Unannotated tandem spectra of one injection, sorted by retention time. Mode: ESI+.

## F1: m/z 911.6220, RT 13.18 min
```text
911.6273[100]
892.5437[13]
887.6510[11]
866.3462[6]
848.6308[5]
809.3896[9]
792.8803[6]
782.8430[5]
716.3692[5]
701.6143[6]
666.7457[10]
604.3385[6]
529.4071[7]
506.7398[12]
320.2725[6]
317.2265[6]
229.1938[5]
175.1367[6]
```

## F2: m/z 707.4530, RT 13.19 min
```text
707.4576[100]
663.4424[5]
607.3969[7]
562.1154[3]
535.3675[2]
483.3486[4]
465.3453[3]
447.2903[2]
400.9706[3]
344.2904[3]
295.2679[3]
175.1394[4]
175.1312[2]
159.0977[3]
137.1074[6]
117.0981[3]
117.0926[4]
57.0334[3]
```

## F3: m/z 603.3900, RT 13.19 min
```text
585.4117[70]
582.7164[52]
572.3353[52]
558.2391[60]
549.6899[60]
522.9560[100]
501.3603[55]
485.4441[47]
327.2570[45]
322.1735[67]
275.1838[52]
268.2729[50]
267.1630[52]
266.1622[82]
207.0435[60]
176.1359[60]
147.9970[50]
89.0565[52]
```

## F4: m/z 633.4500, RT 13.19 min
```text
576.2571[100]
560.4044[54]
555.3738[54]
483.9464[62]
475.3673[56]
410.3576[59]
389.2986[79]
386.3109[64]
351.2209[100]
266.1785[95]
251.1379[54]
211.2037[56]
191.1425[56]
171.0666[54]
145.0539[67]
136.0950[51]
133.0800[59]
125.1290[51]
```

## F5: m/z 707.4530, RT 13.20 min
```text
694.0498[35]
688.6295[56]
663.4846[68]
663.4654[68]
648.3844[62]
607.4075[84]
539.2004[35]
523.3798[50]
518.0147[36]
466.3504[35]
453.2657[42]
440.3199[45]
421.2437[42]
356.0959[39]
343.0299[100]
117.0904[68]
115.0796[40]
111.0808[33]
```

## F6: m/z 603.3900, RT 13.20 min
```text
564.6470[37]
562.3907[38]
547.3771[40]
540.4769[48]
518.3969[38]
518.2411[55]
502.5058[45]
493.1572[100]
419.2664[67]
412.7593[42]
375.2412[40]
348.9437[47]
345.2786[67]
263.1980[42]
254.1038[38]
253.1651[43]
209.1465[38]
113.0693[57]
```

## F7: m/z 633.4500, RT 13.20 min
```text
593.4470[34]
592.3090[27]
565.3654[28]
560.4359[27]
550.9578[100]
456.3208[38]
447.4277[27]
395.7935[42]
351.2676[26]
349.1259[36]
339.2462[35]
333.2751[41]
320.1613[28]
317.2581[34]
277.2130[32]
211.1527[36]
161.1410[34]
139.0692[28]
```

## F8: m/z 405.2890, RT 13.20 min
```text
361.0943[46]
359.2157[72]
355.3417[63]
313.1678[72]
301.2318[63]
264.1874[54]
259.1347[59]
209.1118[67]
199.1358[50]
195.1142[57]
175.1502[59]
169.1025[57]
163.0612[100]
149.0443[50]
141.0709[48]
133.0694[67]
116.0522[65]
95.0947[100]
```

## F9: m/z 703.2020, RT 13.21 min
```text
446.1232[27]
431.0883[30]
430.1027[35]
430.0854[32]
429.1033[19]
429.0867[28]
373.1016[34]
372.1062[81]
371.1035[45]
357.0778[22]
357.0641[21]
356.0722[100]
355.0812[36]
355.0670[78]
342.0187[22]
297.0887[19]
282.0545[19]
223.0650[45]
```

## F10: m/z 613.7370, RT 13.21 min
```text
596.9790[21]
579.3661[23]
572.4077[36]
568.8954[22]
552.1624[22]
512.8266[21]
479.3633[22]
479.3035[29]
415.2621[100]
371.2248[22]
368.2518[34]
307.2023[44]
299.1763[25]
265.1817[36]
177.1079[23]
148.9289[27]
133.0834[22]
117.0882[26]
```

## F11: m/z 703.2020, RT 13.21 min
```text
447.1298[12]
446.1340[12]
445.1245[32]
431.0863[57]
430.0919[93]
429.0920[50]
373.1036[37]
372.1043[92]
371.1046[71]
357.0706[42]
356.0704[100]
355.0709[100]
342.0187[41]
341.0167[29]
298.0844[18]
281.0536[41]
223.0779[15]
223.0659[40]
```

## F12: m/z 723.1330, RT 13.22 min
```text
723.1403[100]
686.4519[3]
666.7282[4]
659.4064[3]
625.5293[2]
501.3440[3]
468.3310[3]
455.3605[3]
439.2323[2]
425.2853[2]
407.2861[3]
366.1563[6]
353.0482[2]
303.1103[3]
274.1309[3]
252.1880[2]
222.1091[3]
117.0904[8]
```

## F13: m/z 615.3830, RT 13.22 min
```text
590.6271[55]
580.4200[52]
559.2924[52]
537.1448[48]
531.1633[74]
530.3885[48]
493.3149[50]
484.9781[59]
445.2891[69]
415.2620[71]
393.2657[57]
367.0530[50]
359.3267[48]
356.0902[100]
285.0794[59]
272.1483[57]
231.0996[45]
133.0806[52]
```

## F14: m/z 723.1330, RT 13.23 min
```text
723.1298[100]
682.3814[7]
679.5342[7]
663.4582[7]
646.4332[9]
640.8853[7]
593.3726[9]
564.4682[7]
556.4064[9]
521.3536[12]
468.3327[11]
407.3127[12]
371.2335[11]
255.1531[7]
198.1468[11]
166.1306[13]
101.0624[16]
101.0553[7]
```

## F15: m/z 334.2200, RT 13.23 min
```text
334.2196[67]
316.1730[75]
277.1506[62]
251.0028[72]
221.1207[100]
209.0977[69]
206.1200[84]
193.0857[66]
165.1656[62]
```

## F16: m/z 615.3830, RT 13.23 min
```text
556.4641[100]
531.3776[36]
448.7844[29]
447.2975[64]
415.2547[80]
407.3018[58]
403.2758[36]
401.2460[32]
395.1571[32]
352.1870[32]
302.2133[30]
300.1793[29]
284.1900[39]
237.1563[30]
230.7986[31]
225.1698[36]
217.1460[34]
196.1374[31]
```

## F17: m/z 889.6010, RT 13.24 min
```text
889.6136[100]
873.5920[6]
872.5275[8]
848.9792[7]
825.8444[8]
709.1739[6]
626.3865[6]
620.7272[7]
603.4453[6]
573.4528[7]
572.3949[6]
523.4684[6]
482.4355[8]
429.0962[5]
399.2731[6]
249.0807[10]
177.1290[8]
157.1244[8]
```

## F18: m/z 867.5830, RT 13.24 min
```text
867.5803[100]
840.6213[6]
833.5934[4]
826.9514[3]
820.6232[4]
819.9169[4]
807.8310[3]
780.6627[3]
747.4931[4]
742.4472[3]
726.7974[4]
668.3602[3]
548.4347[3]
442.3105[3]
283.1702[4]
188.9684[4]
```

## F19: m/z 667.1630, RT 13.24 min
```text
626.4725[8]
610.1795[8]
598.9492[7]
475.0043[8]
430.1039[19]
430.0883[13]
429.0914[100]
400.9753[15]
357.0623[8]
355.0697[44]
342.0168[7]
341.0199[93]
281.0529[21]
267.0037[21]
223.0754[8]
221.1040[42]
221.0945[8]
207.0403[13]
```

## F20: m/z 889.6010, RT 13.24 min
```text
889.5891[100]
876.0323[4]
816.7123[3]
810.5601[4]
808.0390[3]
795.6475[4]
779.3864[6]
763.9327[3]
729.1365[5]
698.9272[4]
660.4888[10]
605.7371[4]
497.3666[3]
460.0279[3]
318.1958[3]
307.9883[4]
101.0991[4]
82.9484[4]
```

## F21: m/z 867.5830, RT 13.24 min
```text
867.5839[100]
839.3079[3]
833.6120[2]
785.9741[2]
736.5231[2]
713.2537[2]
685.3438[7]
566.0475[3]
522.2985[6]
520.3537[2]
508.3348[2]
480.2785[2]
453.3443[2]
449.3801[9]
449.3577[5]
407.2924[2]
318.1863[3]
225.1582[2]
```

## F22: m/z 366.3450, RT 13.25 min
```text
285.2986[16]
284.2950[100]
```

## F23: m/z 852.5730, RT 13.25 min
```text
843.3224[48]
828.7953[71]
824.5768[67]
769.9683[79]
709.4536[45]
702.0008[67]
630.2084[81]
600.9074[52]
529.1229[74]
435.2051[45]
374.0760[57]
371.1004[90]
314.2378[52]
293.1671[50]
255.0536[43]
244.1740[100]
176.1394[48]
117.0272[43]
```

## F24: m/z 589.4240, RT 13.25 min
```text
527.4579[47]
517.3817[47]
393.1432[55]
377.7777[47]
361.7070[63]
315.6996[50]
281.2413[66]
279.1234[50]
237.2320[79]
233.1757[50]
217.1593[55]
179.1386[47]
159.1161[55]
143.0691[66]
137.1320[100]
131.0743[82]
87.0451[63]
59.0490[53]
```

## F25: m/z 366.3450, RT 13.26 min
```text
285.2994[17]
284.2954[100]
```

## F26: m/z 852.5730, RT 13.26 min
```text
852.5800[100]
831.4843[5]
823.0510[2]
544.3623[2]
442.2950[2]
435.2870[3]
429.0720[2]
417.0186[2]
371.0970[2]
297.0726[2]
223.0713[2]
210.1590[4]
196.1058[2]
185.1098[2]
175.1380[3]
100.1077[2]
```

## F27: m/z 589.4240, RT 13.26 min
```text
527.2725[71]
512.8264[100]
488.4496[50]
410.2065[57]
373.7382[86]
285.1876[48]
258.9217[45]
157.1252[48]
109.0624[43]
```

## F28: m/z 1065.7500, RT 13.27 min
```text
1065.7362[100]
1063.9229[1]
995.9912[1]
984.9929[2]
935.5499[2]
922.8199[1]
911.5905[1]
742.0323[1]
721.5210[1]
688.6039[2]
495.2513[1]
360.7594[2]
```

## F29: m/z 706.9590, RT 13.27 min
```text
706.9582[100]
648.1689[48]
633.4215[34]
622.1885[51]
607.4008[39]
583.3544[33]
560.6535[41]
493.0902[46]
492.0957[39]
361.2306[31]
308.1964[43]
303.1856[36]
262.2021[43]
176.1420[39]
149.0199[36]
117.0914[31]
111.0862[100]
83.0497[34]
```

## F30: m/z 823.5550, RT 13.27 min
```text
823.5590[100]
783.5357[2]
742.9456[4]
733.4905[2]
723.6934[2]
703.8650[2]
594.7350[2]
581.8773[2]
545.4424[2]
539.4517[2]
506.3373[2]
465.3019[2]
457.8408[2]
267.2813[3]
235.1769[2]
219.0549[1]
215.1685[2]
113.1337[2]
```

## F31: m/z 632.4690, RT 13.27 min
```text
592.4523[100]
565.3737[40]
458.3257[41]
447.3885[40]
405.2647[41]
385.2280[72]
374.9848[36]
343.2871[67]
339.3026[41]
338.3090[48]
315.0517[36]
286.1385[41]
284.2915[34]
253.2224[48]
253.1067[40]
237.2129[47]
237.1761[79]
215.7871[34]
```

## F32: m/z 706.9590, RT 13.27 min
```text
706.9622[100]
663.4808[40]
663.4517[63]
662.4203[49]
623.4340[72]
615.4137[40]
451.1541[58]
441.3047[51]
427.2814[46]
365.0999[51]
355.0741[42]
305.0828[46]
296.1582[51]
194.7680[42]
189.0199[66]
179.1166[43]
117.1003[66]
101.0636[51]
```

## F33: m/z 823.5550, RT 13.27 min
```text
823.5496[100]
821.8973[3]
821.3293[2]
802.1551[3]
801.0238[3]
783.5684[4]
782.1843[3]
772.6465[2]
721.7568[2]
687.2528[2]
444.2560[3]
379.2812[3]
372.1771[6]
312.2158[3]
283.3128[10]
245.2213[2]
133.0834[2]
117.0954[4]
```

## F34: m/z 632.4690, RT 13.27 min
```text
616.4684[22]
605.2884[35]
589.2805[100]
577.2568[26]
418.3436[35]
391.1902[31]
363.0340[44]
336.3225[25]
301.1377[23]
265.0648[23]
226.0705[25]
191.0959[22]
181.1634[23]
149.1325[22]
98.9809[26]
```

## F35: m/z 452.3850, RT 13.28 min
```text
211.1587[25]
210.1494[100]
182.1586[8]
182.1490[4]
133.0852[4]
129.0535[5]
128.0718[56]
111.0406[6]
110.0603[4]
100.0812[15]
85.0739[8]
```

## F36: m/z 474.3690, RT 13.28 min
```text
467.5190[25]
447.2824[21]
447.2600[21]
433.3704[28]
362.1963[35]
347.1021[25]
343.8545[29]
328.9752[23]
314.1347[20]
307.1086[48]
250.1440[21]
243.2150[21]
243.1818[100]
239.0723[26]
205.2037[32]
177.1651[21]
107.0922[25]
95.0856[51]
```

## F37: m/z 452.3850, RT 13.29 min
```text
212.9467[4]
211.1644[3]
211.1509[20]
210.1505[100]
205.0556[4]
182.1526[21]
133.0884[5]
128.0757[17]
128.0670[27]
111.0476[11]
111.0413[5]
100.1163[7]
100.1107[3]
100.0799[10]
100.0730[4]
```

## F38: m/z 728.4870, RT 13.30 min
```text
728.7127[1]
728.4974[100]
728.0073[1]
```

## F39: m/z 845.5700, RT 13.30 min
```text
845.5704[100]
831.1008[1]
817.8188[2]
815.5600[2]
733.3589[3]
718.9521[2]
706.4434[2]
679.0896[1]
657.5328[4]
620.4843[2]
617.5187[2]
589.0253[2]
549.4203[1]
526.7422[3]
438.1488[2]
296.2488[2]
218.8708[2]
166.0912[1]
```

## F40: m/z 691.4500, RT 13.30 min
```text
688.9831[82]
668.7518[68]
656.0301[59]
650.9483[74]
627.5602[56]
612.4962[97]
583.5209[71]
535.3477[59]
505.3373[53]
436.3806[71]
375.1578[53]
375.1077[59]
361.2080[59]
234.1765[68]
229.2229[100]
224.1360[56]
193.1231[71]
176.1481[76]
```

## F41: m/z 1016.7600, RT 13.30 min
```text
1016.7491[100]
1000.7123[2]
999.7423[2]
840.0968[2]
757.3526[2]
662.0366[1]
570.0693[4]
454.2747[4]
403.3092[2]
359.2930[3]
355.0872[2]
271.2196[3]
227.2395[2]
227.2069[2]
227.1925[11]
207.0645[1]
175.0966[2]
89.0661[2]
```

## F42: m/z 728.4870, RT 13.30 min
```text
728.5918[1]
728.4957[100]
727.9990[1]
```

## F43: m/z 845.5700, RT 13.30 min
```text
845.5684[100]
806.0383[2]
721.4749[4]
654.4694[2]
614.4443[2]
590.8943[2]
558.4012[2]
390.2525[3]
322.2300[2]
292.3094[2]
292.2161[1]
285.0451[2]
274.8860[3]
259.1548[2]
231.1602[2]
220.1170[2]
174.1300[1]
127.1107[2]
```

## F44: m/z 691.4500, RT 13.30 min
```text
673.3413[62]
651.4195[39]
647.4197[48]
646.4327[62]
575.4085[39]
573.4143[44]
516.2321[57]
505.2981[48]
496.7496[39]
463.1909[48]
442.3128[39]
339.1708[43]
299.1949[52]
284.2599[61]
270.1444[61]
265.0287[46]
263.1910[39]
89.0686[100]
```

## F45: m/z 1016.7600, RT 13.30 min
```text
1016.7540[100]
999.4396[5]
993.7145[3]
845.6881[3]
833.9106[3]
807.3950[4]
802.1108[10]
691.6017[3]
686.1505[3]
621.3947[4]
599.3752[3]
409.2610[3]
403.2847[3]
403.1851[3]
317.0460[4]
228.2105[3]
227.2033[17]
133.9877[4]
```

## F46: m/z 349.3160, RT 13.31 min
```text
331.2505[57]
321.1339[30]
249.1183[36]
235.2366[30]
233.1188[30]
219.2104[30]
149.1342[39]
123.1167[100]
110.1050[54]
109.1024[46]
109.0967[37]
107.0863[73]
97.0975[82]
96.0884[37]
95.0844[57]
83.0843[58]
81.0705[88]
69.0713[36]
```

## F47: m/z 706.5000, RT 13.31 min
```text
706.4952[78]
679.1170[65]
661.4049[63]
607.4022[75]
605.3144[40]
571.0531[37]
422.2192[37]
407.7381[40]
379.1939[38]
373.1878[40]
321.2282[51]
291.2114[40]
234.1836[45]
204.1521[86]
175.1361[100]
165.0985[68]
117.0898[46]
114.9417[37]
```

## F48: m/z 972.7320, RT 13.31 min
```text
972.7207[100]
943.9124[2]
911.4957[2]
801.7250[1]
798.6042[2]
745.0226[2]
728.4844[1]
664.0963[1]
623.4581[1]
578.9526[1]
533.3801[1]
359.2841[2]
272.2208[1]
271.2260[2]
235.1600[1]
231.9807[1]
227.2015[28]
223.1538[2]
```

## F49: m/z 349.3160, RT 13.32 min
```text
276.2157[48]
263.1364[51]
250.1855[32]
249.1184[100]
235.1457[41]
221.0758[57]
216.7521[31]
149.0796[56]
144.0705[37]
137.0601[38]
111.1192[52]
96.0932[30]
95.0849[49]
83.0852[94]
81.0769[54]
81.0672[28]
69.0764[54]
69.0716[28]
```

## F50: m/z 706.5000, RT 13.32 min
```text
706.5034[73]
680.4908[24]
665.4308[26]
663.4500[31]
634.3839[24]
586.3615[21]
529.6592[22]
448.2445[24]
447.6847[20]
441.3049[38]
353.0985[20]
325.1866[65]
291.2054[24]
287.0928[19]
281.2679[33]
204.1546[22]
175.1295[35]
117.0921[100]
```

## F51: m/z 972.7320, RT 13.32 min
```text
972.7198[100]
965.1904[1]
954.6351[2]
904.5210[1]
882.5727[1]
781.6493[1]
765.9383[2]
744.2955[1]
737.0569[1]
641.4638[1]
510.3847[1]
458.7772[1]
372.9095[2]
359.2907[1]
292.2301[2]
271.2356[1]
228.2059[5]
227.2028[21]
```

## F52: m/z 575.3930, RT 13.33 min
```text
575.3846[100]
535.4100[15]
493.1401[15]
489.3021[23]
488.1754[15]
464.3457[15]
369.2095[15]
319.1716[15]
218.2028[18]
181.1230[13]
177.1129[15]
169.1568[13]
```

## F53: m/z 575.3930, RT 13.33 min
```text
535.4201[71]
530.3038[100]
488.9456[64]
479.3820[68]
453.3658[75]
428.1573[75]
384.3331[86]
305.1566[71]
265.2231[71]
210.1092[82]
165.0828[68]
121.1030[82]
95.0504[79]
```

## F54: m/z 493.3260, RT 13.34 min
```text
493.3326[42]
476.3442[4]
453.3032[3]
453.2477[3]
417.1817[5]
399.3233[4]
349.2289[10]
328.2751[8]
328.2552[17]
327.2521[100]
308.2487[4]
295.0220[7]
201.1649[3]
133.1057[3]
127.1148[6]
127.1069[3]
99.1186[4]
57.0729[12]
```

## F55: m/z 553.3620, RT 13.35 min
```text
518.4963[36]
513.4008[26]
513.3387[25]
472.3221[26]
462.0298[100]
441.3495[23]
430.4033[29]
398.3979[36]
389.2486[27]
263.1894[39]
235.1983[24]
235.1659[22]
210.1265[37]
181.1521[22]
179.1447[23]
133.0895[22]
117.0886[27]
107.0866[36]
```

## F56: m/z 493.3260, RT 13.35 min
```text
349.2311[5]
328.2755[4]
328.2574[17]
327.2549[100]
99.1155[5]
57.0705[3]
```

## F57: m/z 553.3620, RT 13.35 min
```text
536.4669[38]
518.3147[40]
513.3900[36]
509.3672[89]
492.4428[45]
472.3450[51]
393.2241[82]
372.3122[40]
367.0723[40]
365.3472[55]
301.2279[95]
291.2054[40]
286.0735[51]
217.0947[62]
217.0849[100]
177.1185[49]
172.1303[47]
138.0975[58]
```

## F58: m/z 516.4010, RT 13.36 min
```text
516.4014[55]
481.3586[62]
475.3739[100]
462.3711[70]
451.1842[60]
447.3044[70]
433.0685[57]
334.3139[80]
322.1384[62]
318.2294[45]
306.1853[80]
275.0616[50]
267.0277[45]
265.1802[62]
261.2277[62]
187.1080[45]
104.9955[45]
74.1030[45]
```

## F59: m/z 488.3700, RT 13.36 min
```text
488.3638[38]
471.1605[5]
443.3845[3]
328.2581[20]
327.2533[100]
127.1115[10]
99.1254[4]
57.0700[3]
```

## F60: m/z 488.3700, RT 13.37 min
```text
488.3720[28]
328.2642[9]
327.2538[100]
297.1779[7]
165.0605[3]
128.1205[4]
```

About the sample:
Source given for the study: cover crops
Preparation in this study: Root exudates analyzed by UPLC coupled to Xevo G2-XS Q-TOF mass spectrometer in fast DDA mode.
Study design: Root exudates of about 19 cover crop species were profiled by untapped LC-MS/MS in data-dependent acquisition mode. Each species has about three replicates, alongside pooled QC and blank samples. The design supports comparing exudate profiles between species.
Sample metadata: material: root exudate
Title: CoverCrop RootExudates LCMS/MS DDA
